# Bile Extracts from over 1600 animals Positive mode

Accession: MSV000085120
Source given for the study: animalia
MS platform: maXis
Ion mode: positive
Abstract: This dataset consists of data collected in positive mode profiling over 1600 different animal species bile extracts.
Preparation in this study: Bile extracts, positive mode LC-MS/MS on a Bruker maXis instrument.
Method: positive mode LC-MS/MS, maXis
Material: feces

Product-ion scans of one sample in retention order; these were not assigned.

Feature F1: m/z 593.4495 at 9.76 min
strong (>30%): 593.4501
medium (5-30%): 591.4760 327.1628
weak (<5%): 590.4939 590.5327 591.3680 591.4042 590.4398 574.5635 574.4838 151.1532 310.2372 308.2180 117.0778 341.2337 469.3499 574.5193 577.5241 311.3041 329.2760 527.4507 184.1696 167.1078 281.2419 293.2610 307.1913 353.2750 365.1974

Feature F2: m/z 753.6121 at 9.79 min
strong (>30%): 753.6140 751.5986
medium (5-30%): 750.5750 495.3378 749.5901 496.3475
weak (<5%): 187.1491 149.1313 751.4363 325.2202 733.5566 497.3504 333.2047 477.3466 682.4672 411.2787 749.4529 249.1338 601.4899 602.4761 496.3116 534.4276 339.2527 353.2254 735.5884 715.5284 750.4813 319.2294 601.4534 273.1785 338.3146 204.1825 217.1209 465.3666 261.1339 328.2782

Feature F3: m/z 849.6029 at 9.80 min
strong (>30%): 437.3712 455.3917 847.6031 455.3534 832.6095 847.6898 133.1011 831.6200 245.1481 438.3811 222.0517 260.0710 846.6683 437.3297
medium (5-30%): 847.5414 435.3584 817.5786 835.6129 403.2566 846.6191 260.0445 243.0608 597.3606 381.2693 583.4487 456.3837 226.9592 177.0980 201.1607 313.1895 215.1095 622.4313 775.5550 447.3579 846.5789 159.1178

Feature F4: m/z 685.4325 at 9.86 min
strong (>30%): 685.4329
weak (<5%): 685.1596 685.5686

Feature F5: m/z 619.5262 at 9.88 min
strong (>30%): 619.5258 323.2532 540.0024
medium (5-30%): 617.5056 324.2634 393.9737 617.4737 477.9705 616.4869 149.1264 109.1023 321.2335 557.9879 558.0215 415.9619 457.9644 376.2794 325.2708 413.9402
weak (<5%): 161.1332 192.1074 142.9295 362.2627 617.4288 475.9858 602.5034 147.1119 163.1387 324.1865 268.9260 493.9994 323.1871 268.2279 112.1272 493.9647 395.9614

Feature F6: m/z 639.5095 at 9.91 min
strong (>30%): 639.5130
medium (5-30%): 311.2991 283.2545 637.4857 636.5898
weak (<5%): 346.2317 164.9257 179.0571 384.2566 284.2728 401.3257 637.4042 618.6020 173.1295 219.0689 95.0876 154.1226 245.1138 387.3005 219.1305 161.1368 636.6318 309.2329 299.1062 149.1106 622.6254 213.0954 311.2708 225.1020 440.3524 515.3658 575.4838

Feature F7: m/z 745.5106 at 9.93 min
strong (>30%): 743.5713 742.5785 465.3416
medium (5-30%): 164.9169 335.2127 741.5855 232.9140 743.4650 317.2101 319.2326 490.2986 519.3920 493.3405 607.4628 148.1158 318.1772 133.0992 297.1844 495.2705 541.4557 321.2340 336.2207 307.2135 327.2209 310.2264 187.1581 319.1947 449.3435 191.1847 250.0177 725.5868 217.1354 165.0830 153.0586 203.1777 303.1523

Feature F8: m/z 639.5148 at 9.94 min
strong (>30%): 639.5085
medium (5-30%): 637.4943 283.2613 311.2997 637.5490 225.1114
weak (<5%): 384.2353 312.2816 636.4935 381.2572 364.2191 119.0870 299.1584 164.9227 636.5374 198.2251 327.2257 346.1755 148.1183 569.5392 325.8107 607.4469 148.0831 212.0996

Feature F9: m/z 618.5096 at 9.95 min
strong (>30%): 618.5098 616.4945
medium (5-30%): 362.2744 323.2574 539.9935 477.9979 616.4164 142.9368 363.2680 376.2780 615.5129 393.9760 336.3195 324.2614 348.2473 615.4826 160.0751 353.3557 192.1001 348.2193 351.9529 161.1355 211.0939
weak (<5%): 371.9771 462.4247 193.1135 201.1455 557.9341 557.9993 353.3000 331.9652 377.2847 362.2159 99.0468 334.3614 123.0188

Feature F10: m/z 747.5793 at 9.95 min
strong (>30%): 747.5756 745.5619
medium (5-30%): 493.3380 744.5970 318.1801 495.3462 744.5308 467.3069 319.2290 109.1004 541.4001 164.9230 678.5906 231.1465 232.8995 493.3074 321.2336 677.5702 323.2473 494.3537 465.3387 290.1759 351.2069 701.5573 703.5443 743.6168 743.5529 681.4949 315.1521 449.3213 745.6877 299.1028 287.2026 492.3115 449.1945 743.5065

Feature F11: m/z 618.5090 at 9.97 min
strong (>30%): 618.5060
medium (5-30%): 142.9398 616.4880 616.4301 540.0112 558.0242 376.2877 362.2440 615.5116 323.2346 477.9876 331.9460 348.2532 249.1442 111.0682
weak (<5%): 353.3064 353.3523 324.2619 598.5686 616.3292 557.9435 192.1136 393.9569 455.9789 108.0808 95.0805 211.0929 475.9826 333.2516 447.3360 122.1101 293.2509 133.0562 115.0909 375.9352 185.1329

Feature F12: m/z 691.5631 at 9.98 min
strong (>30%): 435.3233 691.5599 436.3293 689.5549
medium (5-30%): 688.5586 463.3582 623.5186 688.4461 688.4899 463.3195 187.1481 235.0947 164.9240 215.1397 329.2414 461.3601 461.3294 323.2555 675.5399 629.4963 642.5145 673.5229 567.4696 203.1492 327.2291 433.2766 191.1008 415.2724 446.2797 163.1201 295.2275 421.2858
weak (<5%): 137.0951 670.5601 248.2050 363.9263

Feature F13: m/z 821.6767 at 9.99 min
strong (>30%): 821.6696 819.5981
medium (5-30%): 421.2436 817.6198 755.6335 192.0497 165.0885
weak (<5%): 217.0928 265.1710 457.2842 757.5827 753.6133 161.1351 818.5635 392.2870 711.5504 751.6125 787.5499 321.1466 388.2805 334.2010 301.2228 755.5712 819.3824 389.2976 345.2072 686.4261 803.6958 687.4905 778.5604 191.0991 757.5207 140.9765 306.1795 310.1255 159.0095

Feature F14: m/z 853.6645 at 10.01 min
strong (>30%): 851.6307 853.6688 851.5447
medium (5-30%): 850.6032 849.6141 109.1006 718.5938 206.0598 833.5952 721.5792 849.5532 655.5435 593.4652 329.2169 177.0844 326.1613 795.6190 132.1056 816.5797 818.5883 850.5301 249.1460 191.0985 121.1005 135.1186 199.1541 207.0783 313.1857 719.5916 276.1089 851.3807 851.4338 237.1070 331.1678 837.6587 219.0754

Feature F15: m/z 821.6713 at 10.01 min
strong (>30%): 821.6730
medium (5-30%): 819.5873 819.6453 421.2034 421.2382 819.4722 818.6488 422.2201 817.5710 753.6099 423.3596 817.6377 535.4246 818.4210 158.9560 755.6660 564.4034
weak (<5%): 754.5362 817.5247 391.1884 246.0609 685.4169 173.1242 316.1621 283.1660 754.6361 321.1125 259.1749 685.4563 332.1775 407.3198 686.4484 495.3666 192.0461 331.2391 567.4064

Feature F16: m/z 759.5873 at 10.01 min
strong (>30%): 759.5938 335.2153 757.5693 756.6266 321.2397
medium (5-30%): 331.1935 479.3475 755.6232 317.2003 757.4930 353.2414 477.3223 333.2056 184.0765 319.2126 337.2280 336.2226 349.2361 691.5715 756.4921 335.1579 702.6094 203.1833 175.1063 453.2952 233.1548 429.3686 203.1111 153.1210 173.1337
weak (<5%): 330.2248 227.1692 756.4122 325.2132 452.3481 202.0467

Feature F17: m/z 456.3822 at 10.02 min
strong (>30%): 456.3827 190.0857
medium (5-30%): 191.0919
weak (<5%): 192.0924 223.0867 217.1182

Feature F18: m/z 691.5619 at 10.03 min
strong (>30%): 435.3217 691.5621
medium (5-30%): 436.3264 689.5472 463.3571 688.5710 689.4797 464.3617 461.3377 437.3282
weak (<5%): 435.2073 436.2316 329.2333 211.1663 201.1670 202.0607 649.5034 259.2041 301.2117 195.0989 465.3164 107.0895 597.5786 137.0477 217.1793 317.2068 638.6010 231.1333 488.4226 351.2431 672.5639 453.3044 463.2856 271.1631 368.2769 407.2891

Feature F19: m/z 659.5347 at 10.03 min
strong (>30%): 659.5371 657.5204
medium (5-30%): 657.4343 641.5374 231.1310 642.5331
weak (<5%): 656.5230 643.5399 237.1066 656.4589 235.0862 178.1198 591.5660 112.0913 176.0765 641.4480 133.0859 590.5490 639.4863 171.1089 218.0870 333.2786 656.5641 175.1332

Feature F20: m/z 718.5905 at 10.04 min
strong (>30%): 718.5911
medium (5-30%): 293.2123 715.5685 715.5109 435.3204 716.5851
weak (<5%): 463.3526 95.0840 294.2115 716.5084 479.3347 275.1557 649.5208 480.3491 436.3182 438.3445 465.3103 435.2735 650.5140 145.0666 589.4438 463.2977 121.0951 307.2008 650.4534 255.2099 607.4155 436.3885 195.1087 235.1338 481.3485 698.5948 295.1473 335.2264 435.5045 244.0751

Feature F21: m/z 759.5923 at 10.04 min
strong (>30%): 759.5894 335.2126 756.6063 757.5632 321.2393
medium (5-30%): 755.5923 755.6280 757.4673 323.2546 336.2064 184.0757 319.2311 317.1992 337.2300 225.1145 461.3367 334.1960 479.3454 695.5555 743.5093 480.3464 333.2100 333.1882 367.2103 479.3058 691.5897 328.1779 478.3404 475.3016 499.3713 322.2334 249.1299 505.3384 149.1050 339.2411 202.0585

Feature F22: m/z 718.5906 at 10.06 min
strong (>30%): 718.5972
medium (5-30%): 293.2052 715.5635 716.5441
weak (<5%): 607.4757 435.3145 463.3275 590.4302 465.3495 608.4539 477.3160 294.2168 701.5803 702.5751 295.2081 437.3544 147.1155 317.1774 297.2181 436.2732 229.1976 319.2077 339.2198 673.5444 417.2359 259.1178 649.4988 175.0970 649.4034 291.1660 292.2398 675.5163 149.1306 217.1320 493.3511 146.9798

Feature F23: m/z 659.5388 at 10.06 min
strong (>30%): 657.5247
medium (5-30%): 657.3759 641.5366 590.5175 591.5219 656.5088 173.1357 640.5557 657.3327 590.5651 639.5373 641.4951 587.5699 377.2935 250.1625 642.5286 180.1318 407.3542 318.1928 244.1793 262.2078 329.2144 619.4718 423.2995 239.0920 508.4677 656.6921 643.5667

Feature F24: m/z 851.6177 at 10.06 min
strong (>30%): 851.6061 849.6062
medium (5-30%): 849.4993 718.5887 848.6203 833.6255 655.5091 206.0582 135.1081 835.6404 817.5318 409.2300 717.5096 849.4313 782.5744 836.6443 783.5763 159.1151 175.1478 479.2815 147.1179 816.5494 847.6805 821.5701 847.5992 415.2812 795.6142 133.1041 619.4786 244.1873 848.4890 344.1585 481.3135 717.6026 785.6267
weak (<5%): 387.2371

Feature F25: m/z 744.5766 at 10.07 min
strong (>30%): 676.5847 677.5912
medium (5-30%): 741.5676 742.5697 321.2451 741.5248 678.5832 320.2238 701.5214 335.2146 319.1736 319.2279 232.9121 232.8870 317.2128 300.8999 465.3428 678.5049
weak (<5%): 677.4208 676.3885 119.0851 699.5583 302.1701 164.9206 321.1972 328.2137 740.6098 360.2112 647.5145 702.5158 302.2155 336.2139 201.1372 429.2732 698.5726 426.3231

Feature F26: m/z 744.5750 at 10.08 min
strong (>30%): 676.5873 677.5923
medium (5-30%): 742.5838 741.5965 678.5904 321.2298 742.5179 322.2437 164.9211 317.1735 676.4305 319.2200 232.9047 698.5528
weak (<5%): 319.1839 317.2152 677.4487 320.2381 463.3091 519.3345 335.2073 319.1548 501.3777 312.2511 419.2080 462.3243 676.3453 701.5221 681.5543 203.1652 519.3892 337.1688 678.5143 338.2822 201.1600 301.2155

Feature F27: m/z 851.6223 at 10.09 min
strong (>30%): 851.6154 849.6132
medium (5-30%): 848.6117 783.5825 206.0578 718.6053 718.5609 387.2455 849.5032 818.6052 831.6152 833.5923 835.6420 222.0516 243.0615 429.2318 133.1008 260.1235 848.6793 479.3137 613.4135 121.1073 849.4170 329.1878 409.2849 847.5727 783.4009 301.1711 288.1101 196.0957 551.4751 834.6113 655.4634 816.5919 832.5612 193.0314

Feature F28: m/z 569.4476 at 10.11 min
strong (>30%): 569.4500
medium (5-30%): 567.4883
weak (<5%): 510.4243 554.5308 511.4318 284.3026 226.9444 285.2936 142.9388 142.0886 133.0925 567.3897 280.2962 316.2467 537.4366

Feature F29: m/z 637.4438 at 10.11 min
strong (>30%): 569.4462 570.4485
medium (5-30%): 569.3676 635.5079 571.4505 634.4963 311.2888
weak (<5%): 569.3046 283.2543 379.2431 572.4802 605.4476 452.3210 634.5858 189.1616

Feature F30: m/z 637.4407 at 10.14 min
strong (>30%): 569.4531
medium (5-30%): 570.4565 571.4610
weak (<5%): 635.5089 283.2700 311.3011 570.3727 634.4778 283.2568 635.4404 379.2584 284.2641 164.0657 287.2067 312.3015 635.5895 634.5856 634.5305 635.4077

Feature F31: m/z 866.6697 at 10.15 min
strong (>30%): 866.6680
medium (5-30%): 863.6163 864.6163 208.1028
weak (<5%): 733.5446 863.7032 158.9616 625.5197 802.4664 184.1722 335.2004 862.5974 595.4598 220.0342 863.5580 657.5184 287.0858 597.4308 864.6888 122.1077 428.2556 200.1478 264.1441 353.2870 461.2718 633.4282

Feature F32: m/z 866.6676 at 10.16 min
strong (>30%): 866.6733
medium (5-30%): 864.6370 863.6587
weak (<5%): 216.9252 317.2241 158.9694 267.1567 863.5846 864.5501 831.6097 149.0184 164.9214 629.4523 595.4398 863.7216 95.0848 231.0893 343.2019 848.6767 135.1158 249.1330 298.2643 333.2124 576.9058 226.9381 137.0887 247.1303 260.0812 529.2795 846.6433 862.6224 122.0979 803.6142 232.8979 631.4669

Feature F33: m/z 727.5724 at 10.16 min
strong (>30%): 317.2094 727.5667 685.4262 725.5829
medium (5-30%): 590.5463 319.2172 686.4468 318.2117 724.6039 595.4430 724.5505 725.4901 590.4901 685.2440 723.5714 724.5089 591.5428 687.4420 164.9366 698.5179
weak (<5%): 204.1387 307.1043 501.4104 296.2469 305.1875 697.6321 482.3721 243.1707 501.3416 211.1541 228.1760 660.5419 125.1205 177.0983 423.2020 657.5858

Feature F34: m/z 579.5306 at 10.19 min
strong (>30%): 579.5296
medium (5-30%): 142.9391 577.4936 577.4467 164.9188 326.3122 560.5134 280.2545 240.2685 355.2845 559.4333

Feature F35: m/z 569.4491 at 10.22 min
strong (>30%): 569.4492
medium (5-30%): 301.2025 283.1979 226.9537 287.1997 284.2964 121.0666 550.4925 266.2820 300.2854 567.2473 142.9362 298.2919 313.2126 510.4344 567.4807 550.5626 329.2436 312.3175 567.5162 281.3049 315.2268 285.2421 102.1171 328.2925 314.2066 362.2210

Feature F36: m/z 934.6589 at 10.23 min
strong (>30%): 866.6678 867.6702
medium (5-30%): 866.5336 226.9515 868.6825 931.7250 932.6520 931.6616 357.2107 869.6877 930.7588 888.6710 158.9588 866.4438 289.1909 226.9039 361.1942 125.1020 932.7155 731.6142 303.1950 118.0827 382.2403 431.3463 673.3633 219.1390 217.0735 730.5510 538.2526 796.6049 866.3622

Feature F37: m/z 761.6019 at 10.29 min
strong (>30%): 761.6058 351.2485 759.5775
medium (5-30%): 352.2503 479.3459 335.2204 321.2355 758.5563 352.2198 317.1953 479.3130 351.1646 690.5289 691.5722 226.9584 353.2307 510.3010 695.5573 477.3231 109.1056 694.5317 367.2086 693.5905
weak (<5%): 757.6000 245.1577 757.5630 744.6356 336.2526 319.2274 336.2188 693.5483 333.1966 270.1689 341.2435 469.3765 461.3451

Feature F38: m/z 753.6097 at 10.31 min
strong (>30%): 753.6101 552.4347
medium (5-30%): 751.5600 149.0965 286.1459 274.1375 553.4473 616.5704 750.6165 150.0972 750.5624 616.5214
weak (<5%): 496.3503 553.3545 687.5475 495.3267 335.2215 495.3609 554.4511 313.2194 617.5723 149.0695 552.3212 749.5997 201.1268 287.1435 102.1137 347.1602 417.2729 288.1477 443.3297 329.2440 350.1905 221.0364 437.2975 749.5483

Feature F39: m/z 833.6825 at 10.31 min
strong (>30%): 833.6820
medium (5-30%): 767.5595 577.4487 831.6279 768.5634 549.4427 767.5122 158.9673 763.6247 550.4604 578.4531 135.1203 763.5718 762.6132 831.5125 341.1977 769.5588 830.6964 328.2098 351.2508 364.2524 830.6285 765.5803 764.6136 603.4268 765.6536 761.6293 545.4570 767.4227
weak (<5%): 343.1876 206.0587 395.2762 768.5081 300.2849 767.3417 771.5815

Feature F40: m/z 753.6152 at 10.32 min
strong (>30%): 753.6167 552.4371
medium (5-30%): 286.1420 751.5754 149.0963 553.4415 616.5587 750.5787 274.1410 495.3480
weak (<5%): 751.4628 749.6242 147.0838 617.5499 287.1431 553.3765 738.6817 329.2462 554.4673 493.3342 687.5428 735.6124 721.5060 552.2928 347.1879 749.5206 371.2125 690.6171 249.1436 261.1366 497.3683 328.2322 201.1082 296.2116 684.5982 724.5898
